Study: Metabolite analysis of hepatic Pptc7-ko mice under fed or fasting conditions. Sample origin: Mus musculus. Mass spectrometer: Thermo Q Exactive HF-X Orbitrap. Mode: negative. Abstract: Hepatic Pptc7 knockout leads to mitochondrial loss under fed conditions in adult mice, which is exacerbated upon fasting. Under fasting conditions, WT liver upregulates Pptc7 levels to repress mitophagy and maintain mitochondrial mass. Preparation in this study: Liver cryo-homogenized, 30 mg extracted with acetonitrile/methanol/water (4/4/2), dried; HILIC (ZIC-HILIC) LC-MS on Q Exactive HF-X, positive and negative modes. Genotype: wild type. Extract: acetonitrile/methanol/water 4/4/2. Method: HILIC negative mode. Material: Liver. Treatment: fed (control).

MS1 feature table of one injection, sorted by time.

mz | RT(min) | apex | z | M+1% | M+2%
401.171 | 0.35 | 4.4e6 | 1 | 24 | -
124.001 | 0.35 | 3.4e6 | - | - | -
162.939 | 0.35 | 1.5e6 | - | - | -
136.990 | 0.35 | 1.4e6 | - | - | -
116.971 | 0.35 | 9.2e5 | - | - | -
231.943 | 0.35 | 7.7e5 | - | - | -
387.156 | 0.35 | 7.7e5 | - | - | -
174.001 | 0.35 | 7.0e5 | - | - | -
160.911 | 0.35 | 6.4e5 | - | - | -
159.964 | 0.35 | 6.1e5 | - | - | -
370.202 | 0.36 | 4.7e6 | 1 | 25 | -
504.275 | 0.36 | 4.1e6 | - | - | -
367.191 | 0.36 | 1.6e6 | 1 | 24 | -
486.191 | 0.36 | 9.0e5 | - | - | -
140.985 | 0.37 | 5.6e5 | - | - | -
246.905 | 0.38 | 2.6e6 | - | - | -
285.116 | 0.39 | 2.7e6 | - | - | -
244.908 | 0.39 | 2.4e6 | - | - | -
134.046 | 0.39 | 1.4e6 | - | - | -
481.035 | 0.39 | 1.1e6 | - | - | -
317.139 | 0.39 | 9.0e5 | - | - | -
493.372 | 0.39 | 7.5e5 | 1 | 33 | -
339.163 | 0.39 | 7.1e5 | - | - | -
248.902 | 0.39 | 6.9e5 | - | - | -
459.293 | 0.39 | 6.4e5 | - | - | -
423.294 | 0.40 | 1.2e6 | 1 | 29 | -
479.356 | 0.40 | 1.1e6 | 1 | 34 | -
417.022 | 0.40 | 7.5e5 | - | - | -
451.325 | 0.40 | 6.6e5 | - | - | -
379.216 | 0.41 | 2.1e6 | - | - | -
409.278 | 0.41 | 2.0e6 | 1 | 27 | -
344.048 | 0.41 | 1.7e6 | - | - | -
355.158 | 0.41 | 1.7e6 | - | - | -
353.010 | 0.41 | 7.2e5 | - | - | -
437.309 | 0.41 | 5.4e5 | - | - | -
328.071 | 0.42 | 4.4e6 | 1 | 15 | 14
395.262 | 0.42 | 2.3e6 | 1 | 27 | -
493.262 | 0.42 | 2.0e6 | - | - | -
381.246 | 0.42 | 1.7e6 | 1 | 29 | -
423.054 | 0.42 | 1.1e6 | - | - | -
